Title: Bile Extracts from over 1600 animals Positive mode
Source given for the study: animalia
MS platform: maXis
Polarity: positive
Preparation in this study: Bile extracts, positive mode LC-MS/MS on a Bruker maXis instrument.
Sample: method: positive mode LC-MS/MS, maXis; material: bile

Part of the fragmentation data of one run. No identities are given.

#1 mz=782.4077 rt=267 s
104.112  27, 184.076  100, 185.084  4, 337.253  4, 355.271  5, 462.235  4, 462.279  8, 463.286  5, 480.269  7, 502.267  5
520.269  7, 521.268  3, 542.255  5, 543.247  4, 588.360  11, 589.369  4, 606.378  45, 607.378  12, 608.361  4, 764.400  5
782.406  28

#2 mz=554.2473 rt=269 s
161.133  4, 473.322  100, 474.325  39, 475.333  13, 476.346  3, 536.235  4, 554.245  13

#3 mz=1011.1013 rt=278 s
462.271  6, 464.167  4, 464.282  100, 465.285  29, 466.287  10, 480.274  6, 482.292  41, 483.298  13, 484.295  5, 498.285  6
500.304  21, 501.302  7, 504.281  5, 516.301  4, 522.287  65, 523.288  20, 524.280  5, 999.611  6, 1000.608  4

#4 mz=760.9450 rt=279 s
339.263  4, 462.263  5, 464.280  100, 465.285  33, 466.286  10, 482.294  15, 483.295  5, 486.262  16, 487.266  5, 500.304  3
504.271  21, 505.282  7, 522.193  3, 522.287  43, 523.289  16, 524.291  5

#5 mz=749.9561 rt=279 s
339.271  3, 464.281  100, 465.285  32, 466.283  11, 482.292  14, 483.299  5, 500.301  8

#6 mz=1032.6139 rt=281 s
417.335  4, 464.281  100, 465.285  31, 466.284  8, 482.291  31, 483.296  9, 500.302  34, 501.309  11, 502.303  3, 952.655  4

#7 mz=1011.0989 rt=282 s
464.281  100, 465.285  21, 466.280  5, 482.295  46, 483.298  10, 500.304  66, 501.309  13, 502.307  4, 508.365  12, 509.363  5
522.286  36, 523.292  11, 952.656  4, 999.595  5

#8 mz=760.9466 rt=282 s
339.264  7, 397.262  12, 399.321  7, 400.325  5, 417.330  10, 464.143  7, 464.223  13, 464.281  100, 465.289  35, 466.285  11
482.242  6, 482.291  22, 486.205  5, 486.243  9, 486.274  10, 500.288  16, 501.292  5, 504.270  23, 522.286  65, 523.291  25
524.293  10, 525.296  5

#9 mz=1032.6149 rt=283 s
399.323  4, 417.334  5, 464.282  100, 465.285  30, 466.282  8, 482.292  24, 483.296  7, 500.302  26, 501.306  7

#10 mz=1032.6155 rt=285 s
399.323  4, 417.334  6, 464.281  100, 465.284  31, 466.283  7, 482.292  24, 483.297  8, 500.303  25, 501.305  7

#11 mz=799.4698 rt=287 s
399.325  77, 400.328  23, 401.331  4, 417.336  100, 418.340  34, 419.343  6, 435.348  6, 464.283  5, 479.281  17, 480.282  6
497.292  28, 498.296  9, 499.295  3, 515.302  4, 533.315  5

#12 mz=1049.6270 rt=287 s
399.325  36, 417.336  74, 418.340  27, 462.268  13, 464.281  78, 465.288  28, 479.282  26, 480.282  21, 482.291  55, 483.298  15
497.292  63, 498.289  34, 500.303  100, 501.301  25, 515.303  14, 516.302  18, 522.283  16, 533.309  19, 952.658  20, 968.649  12
985.630  13, 985.681  14

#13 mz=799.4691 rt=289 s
381.319  5, 399.324  76, 400.328  23, 401.335  4, 417.334  100, 418.340  32, 419.343  4, 435.350  5, 464.280  7, 465.287  3
475.342  3, 479.280  22, 480.286  9, 481.288  3, 497.291  42, 498.251  4, 498.297  15, 499.292  3, 515.297  6, 533.319  5

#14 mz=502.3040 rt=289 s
107.091  16, 126.026  75, 133.105  21, 135.121  22, 147.120  21, 149.134  18, 159.122  20, 161.137  31, 175.153  20, 177.129  20
187.152  16, 201.167  38, 208.067  51, 211.151  20, 215.181  55, 229.161  20, 229.195  18, 321.258  38, 339.269  72, 340.275  21
464.284  100, 465.284  44

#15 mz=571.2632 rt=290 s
147.117  2, 413.281  2, 413.309  2, 431.296  2, 455.279  3, 457.306  2, 457.337  2, 471.314  2, 473.306  2, 475.341  13
489.321  3, 490.013  3, 491.271  2, 491.315  2, 517.239  3, 535.247  5, 536.221  2, 553.144  2, 553.249  18, 554.259  3
555.248  2, 571.260  100

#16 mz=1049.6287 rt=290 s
399.324  34, 417.335  59, 418.335  33, 462.267  38, 463.263  25, 464.280  97, 465.286  25, 475.334  25, 479.287  40, 480.276  42
482.293  66, 497.296  84, 498.287  80, 499.288  20, 500.303  100, 501.304  25, 515.288  17, 516.300  51, 522.289  49, 523.283  26
533.312  25, 952.677  19

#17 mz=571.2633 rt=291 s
159.128  2, 184.075  1, 399.306  2, 413.300  2, 437.215  2, 457.321  5, 458.322  2, 473.299  2, 475.301  4, 475.342  15
476.342  3, 490.326  2, 491.229  2, 491.293  3, 535.249  4, 553.178  4, 553.248  12, 554.253  5, 555.236  2, 560.275  1
569.248  2, 571.260  100

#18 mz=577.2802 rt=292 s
142.942  11, 148.006  4, 149.138  2, 253.206  2, 363.313  2, 399.324  2, 461.300  5, 475.324  3, 476.355  2, 524.274  3
526.296  10, 538.182  5, 538.249  15, 539.253  4, 544.303  3, 553.257  2, 556.250  6, 557.251  3, 562.313  3, 571.247  3
575.267  9, 577.277  100

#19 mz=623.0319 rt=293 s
125.996  5, 269.935  5, 287.949  6, 289.947  5, 331.952  13, 333.951  5, 351.961  9, 353.959  6, 373.965  5, 393.970  27
411.981  4, 413.976  18, 415.971  16, 455.987  22, 457.984  7, 475.993  25, 477.987  45, 478.988  5, 540.004  100, 541.008  14
558.017  40, 623.033  99

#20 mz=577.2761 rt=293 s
126.030  3, 142.941  15, 148.009  6, 339.267  2, 399.309  2, 461.263  2, 461.296  3, 504.309  3, 524.194  2, 526.304  8
537.229  4, 538.249  16, 539.248  5, 541.264  2, 544.291  3, 556.206  2, 556.268  3, 571.265  3, 574.257  4, 575.257  6
575.295  5, 577.276  100

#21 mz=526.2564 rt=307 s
105.055  3, 126.030  2, 148.006  7, 149.118  2, 159.121  2, 161.131  2, 199.148  4, 201.169  3, 213.099  3, 214.172  3
215.187  2, 255.216  2, 349.185  3, 375.282  3, 377.316  3, 427.306  4, 428.322  4, 428.392  3, 445.327  3, 488.282  3
524.237  4, 526.253  100

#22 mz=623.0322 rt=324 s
125.996  4, 269.940  4, 287.946  4, 289.948  8, 290.929  5, 329.958  4, 331.956  12, 351.962  9, 352.949  5, 353.960  6
393.968  20, 413.978  18, 415.974  17, 455.987  22, 457.977  7, 475.992  24, 477.988  36, 479.000  5, 540.006  100, 541.012  10
558.015  29, 623.035  86

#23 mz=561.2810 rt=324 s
142.943  56, 144.945  2, 145.105  2, 147.115  2, 148.007  23, 201.166  3, 328.161  2, 365.322  2, 380.163  3, 441.337  9
459.347  2, 506.331  3, 507.310  3, 526.295  9, 527.283  3, 528.312  24, 529.295  2, 529.332  3, 540.237  3, 540.273  5
546.319  2, 561.284  100

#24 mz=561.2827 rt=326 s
109.106  2, 119.093  3, 142.944  69, 144.939  6, 148.008  24, 160.934  3, 160.951  3, 353.161  2, 365.169  4, 402.322  3
441.331  9, 442.342  3, 459.340  2, 506.336  3, 526.295  10, 528.311  22, 529.272  3, 529.316  4, 540.250  3, 559.247  3
559.285  3, 561.282  100

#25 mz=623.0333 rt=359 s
289.943  8, 290.926  6, 291.938  5, 311.944  6, 329.950  5, 331.955  14, 333.946  4, 351.955  8, 373.965  5, 391.974  5
393.972  19, 413.979  16, 415.971  13, 455.989  19, 457.976  5, 475.991  19, 477.989  38, 478.976  6, 540.007  100, 541.009  12
558.017  24, 623.032  83

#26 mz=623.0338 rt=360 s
204.974  4, 269.945  4, 287.948  5, 289.946  9, 329.958  5, 331.954  12, 349.967  5, 351.959  8, 353.953  7, 393.973  22
395.972  5, 413.978  13, 415.976  12, 455.987  20, 457.979  6, 475.991  22, 477.985  30, 478.984  6, 540.005  100, 541.013  10
558.015  32, 623.032  77

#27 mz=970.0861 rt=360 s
313.950  5, 349.005  15, 349.061  100, 350.065  21, 367.087  8, 382.850  4, 390.095  6, 391.096  5, 463.213  5, 560.243  5
644.012  37, 644.983  6

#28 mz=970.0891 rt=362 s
137.019  5, 204.084  5, 348.982  10, 349.058  100, 350.026  6, 350.064  16, 367.049  7, 367.076  7, 394.177  6, 560.257  5
643.936  9, 644.011  53, 645.008  5

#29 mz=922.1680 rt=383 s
301.141  100, 302.145  20, 303.144  4, 643.974  6

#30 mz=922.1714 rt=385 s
301.052  3, 301.073  4, 301.142  100, 302.146  15, 303.167  4, 342.166  3, 644.027  3

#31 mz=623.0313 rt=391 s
269.940  6, 289.937  8, 290.926  5, 331.952  11, 351.960  11, 352.948  5, 353.963  6, 391.976  5, 393.969  25, 411.979  7
413.977  13, 415.968  13, 416.949  5, 455.986  20, 475.993  24, 477.000  5, 477.990  31, 478.984  7, 540.006  100, 541.003  11
558.020  32, 623.035  92

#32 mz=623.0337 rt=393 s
239.013  15, 289.948  8, 290.932  8, 291.944  6, 309.950  5, 329.955  6, 331.949  18, 351.964  10, 352.939  6, 353.958  5
371.969  5, 393.966  20, 413.974  17, 415.967  19, 455.987  21, 475.990  23, 477.988  43, 478.993  6, 540.005  100, 541.009  9
558.014  34, 623.032  100

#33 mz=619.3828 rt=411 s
289.945  9, 291.939  6, 311.949  7, 331.948  17, 351.962  7, 353.954  7, 393.969  31, 413.973  31, 415.968  14, 443.345  22
444.332  8, 444.357  7, 455.989  24, 457.998  7, 475.989  21, 477.925  6, 477.988  43, 540.006  100, 541.024  9, 557.949  6
558.016  40, 619.379  7

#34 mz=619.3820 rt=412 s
245.942  5, 269.935  6, 287.949  7, 289.946  5, 290.921  5, 331.953  11, 351.964  8, 352.943  5, 354.939  5, 393.966  20
413.976  14, 415.974  12, 443.341  12, 455.992  21, 457.969  5, 475.993  16, 477.988  39, 478.988  6, 539.897  6, 540.005  100
541.007  8, 558.020  38

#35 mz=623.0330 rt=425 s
245.943  6, 247.930  6, 269.934  7, 289.944  12, 291.940  10, 329.964  6, 331.950  16, 351.957  9, 353.953  7, 371.962  5
393.973  22, 413.973  14, 415.970  16, 455.993  22, 457.982  8, 475.996  25, 477.985  44, 540.005  100, 541.011  20, 558.015  35
559.017  6, 623.032  100

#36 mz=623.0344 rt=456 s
125.998  6, 204.972  6, 290.927  8, 291.933  7, 311.945  6, 331.955  16, 351.965  9, 353.956  8, 373.972  9, 393.971  33
413.979  18, 415.974  13, 455.986  28, 457.981  7, 475.979  20, 477.986  43, 478.974  6, 540.008  100, 541.007  13, 558.016  40
559.025  7, 623.031  89

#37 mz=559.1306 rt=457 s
173.080  4, 244.211  3, 301.062  5, 364.176  4, 445.513  4, 559.130  100

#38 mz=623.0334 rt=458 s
287.940  5, 289.945  6, 290.923  7, 291.938  6, 292.926  6, 331.949  12, 351.956  11, 352.943  5, 353.963  6, 373.964  5
393.967  24, 413.978  17, 415.973  10, 455.991  20, 475.994  20, 477.989  36, 478.987  8, 540.005  91, 541.012  8, 558.017  31
559.026  6, 623.030  100

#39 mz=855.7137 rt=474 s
138.059  4, 146.983  10, 158.961  6, 184.036  9, 184.076  100, 185.084  7, 207.999  6, 226.947  6, 265.259  4, 283.020  6
310.927  8, 378.932  5, 446.903  5, 514.878  5, 560.289  5, 577.513  5, 672.625  14, 673.595  5, 793.583  4, 796.617  10
797.557  8, 797.606  5

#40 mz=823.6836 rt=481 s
135.001  5, 146.987  5, 184.074  100, 185.084  7, 186.086  4, 204.070  3, 216.924  6, 284.852  4, 332.068  3, 409.217  4
514.453  10, 638.440  6, 640.460  5, 640.532  4, 640.606  19, 641.608  5, 697.543  6, 753.614  3, 764.607  15, 765.575  8
765.618  5, 823.671  8

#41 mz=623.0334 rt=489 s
247.937  8, 269.932  9, 287.949  7, 289.947  14, 311.942  7, 331.954  16, 351.962  8, 354.940  7, 393.972  26, 395.972  8
413.927  8, 413.977  19, 415.972  17, 455.914  7, 455.988  23, 475.992  30, 477.993  42, 478.974  6, 540.002  100, 541.006  7
558.016  32, 623.029  73

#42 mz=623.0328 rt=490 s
125.997  11, 245.940  7, 287.945  8, 289.943  7, 329.956  7, 331.957  17, 333.949  7, 349.965  7, 351.941  10, 351.967  11
393.972  25, 413.972  18, 415.972  21, 455.992  18, 457.977  9, 475.992  34, 477.990  31, 478.969  8, 540.004  100, 541.005  15
558.017  46, 623.028  93

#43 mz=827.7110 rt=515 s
142.057  3, 146.990  13, 158.973  10, 184.077  100, 185.081  8, 200.957  4, 216.909  3, 216.931  4, 226.882  5, 226.954  15
351.770  4, 420.882  3, 461.341  3, 623.497  4, 641.604  7, 645.460  7, 646.481  5, 765.649  4, 769.493  3

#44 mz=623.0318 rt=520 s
125.998  13, 158.966  8, 204.975  12, 206.972  8, 269.936  8, 287.937  10, 289.936  9, 331.948  13, 349.959  8, 393.967  16
395.975  12, 413.971  29, 415.967  17, 455.990  20, 456.999  9, 475.980  36, 477.986  43, 539.937  14, 540.002  74, 541.012  19
558.010  45, 623.031  100

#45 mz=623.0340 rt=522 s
158.971  11, 216.926  8, 289.941  12, 291.942  9, 329.965  8, 331.957  16, 349.966  12, 351.958  17, 393.973  20, 413.972  16
415.964  14, 455.995  35, 457.985  20, 475.962  12, 476.000  22, 477.990  44, 539.929  14, 540.001  100, 541.010  9, 558.018  35
559.015  8, 623.035  75

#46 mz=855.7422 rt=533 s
149.137  5, 174.948  6, 184.073  29, 200.952  7, 226.953  11, 239.225  6, 250.858  5, 265.261  6, 310.906  5, 336.928  6
380.783  5, 440.963  6, 551.501  12, 552.507  7, 573.483  14, 577.508  28, 578.536  10, 599.504  17, 600.447  6, 600.506  5
796.595  5, 855.732  100

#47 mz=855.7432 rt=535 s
109.090  5, 109.109  10, 151.153  9, 158.968  5, 184.074  16, 221.220  5, 226.946  9, 239.237  9, 252.880  5, 254.808  5
255.067  5, 310.900  5, 310.936  7, 446.912  5, 551.505  9, 573.480  12, 577.520  20, 578.517  7, 599.491  19, 600.507  7
853.605  5, 855.746  100

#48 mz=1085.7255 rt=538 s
149.135  5, 158.965  49, 216.924  7, 226.954  100, 336.927  6, 354.887  5, 473.814  5, 855.740  10, 881.782  13, 882.775  11

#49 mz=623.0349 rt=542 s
216.926  29, 226.949  19, 309.953  12, 311.291  14, 333.942  13, 340.349  31, 349.976  12, 351.954  19, 393.908  14, 393.971  33
413.979  14, 415.968  20, 455.973  27, 458.000  13, 475.998  28, 477.989  35, 478.989  13, 539.956  20, 540.008  100, 541.020  17
558.005  23, 623.031  98

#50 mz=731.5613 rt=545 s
158.975  10, 184.078  11, 184.888  5, 200.959  9, 206.901  6, 226.958  20, 252.888  6, 320.871  7, 325.328  5, 363.215  100
364.203  13, 388.846  9, 392.893  5, 731.564  37

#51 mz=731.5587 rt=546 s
137.131  4, 158.971  7, 159.116  3, 163.098  4, 184.077  18, 200.950  4, 226.951  10, 363.215  100, 364.142  3, 364.217  28
365.182  4, 365.236  4, 388.922  3, 528.795  3, 646.968  3, 731.550  35

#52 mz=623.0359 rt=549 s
200.962  12, 216.924  12, 226.956  18, 287.951  23, 331.934  16, 331.964  12, 351.960  14, 393.967  23, 413.958  16, 415.975  34
416.956  14, 455.986  43, 457.991  12, 475.997  19, 477.962  35, 539.846  13, 539.903  14, 540.002  77, 541.006  15, 557.994  30
558.021  31, 623.038  100

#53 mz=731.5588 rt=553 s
158.968  5, 226.951  4, 363.213  100, 364.216  17, 731.557  38

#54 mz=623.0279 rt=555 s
208.974  17, 216.927  20, 226.953  27, 245.914  14, 274.934  12, 311.294  12, 311.956  14, 329.962  16, 331.903  12, 373.959  15
393.877  13, 393.969  50, 395.963  17, 413.970  19, 415.955  23, 455.990  36, 456.993  12, 475.987  32, 477.986  47, 494.014  13
540.008  100, 558.015  25

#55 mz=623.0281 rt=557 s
123.008  13, 216.899  12, 216.924  15, 226.954  15, 289.949  15, 311.275  14, 331.957  21, 340.359  25, 351.918  18, 371.969  13
393.969  36, 394.971  15, 395.969  13, 413.950  16, 415.968  20, 455.982  21, 457.972  20, 475.993  17, 477.984  35, 540.005  100
541.005  14, 558.031  56

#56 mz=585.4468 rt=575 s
166.963  3, 226.945  4, 257.062  3, 511.380  3, 529.385  6, 557.410  2, 558.022  3, 585.445  100

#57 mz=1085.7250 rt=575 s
158.968  61, 226.952  100, 228.960  4, 881.751  12, 882.727  5

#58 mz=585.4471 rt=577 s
158.969  8, 175.036  6, 216.920  7, 529.383  8, 530.385  11, 583.405  8, 585.448  100

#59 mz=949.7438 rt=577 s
158.972  4, 226.955  9, 294.939  5, 336.943  4, 577.502  5, 599.478  13, 600.494  4, 625.523  6, 881.757  100, 882.492  5
882.663  13, 882.764  66, 883.772  15, 884.656  5, 884.785  8

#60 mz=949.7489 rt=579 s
200.954  4, 305.231  4, 336.922  12, 542.948  4, 577.515  9, 578.516  6, 599.503  12, 600.513  9, 603.542  10, 625.426  6
625.510  8, 626.511  5, 881.426  4, 881.620  9, 881.761  100, 882.559  7, 882.770  56, 883.683  6, 883.747  20, 884.789  5

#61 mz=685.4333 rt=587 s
685.432  100

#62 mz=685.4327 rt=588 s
685.432  100

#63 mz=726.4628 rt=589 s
685.431  100, 686.437  45, 687.440  10
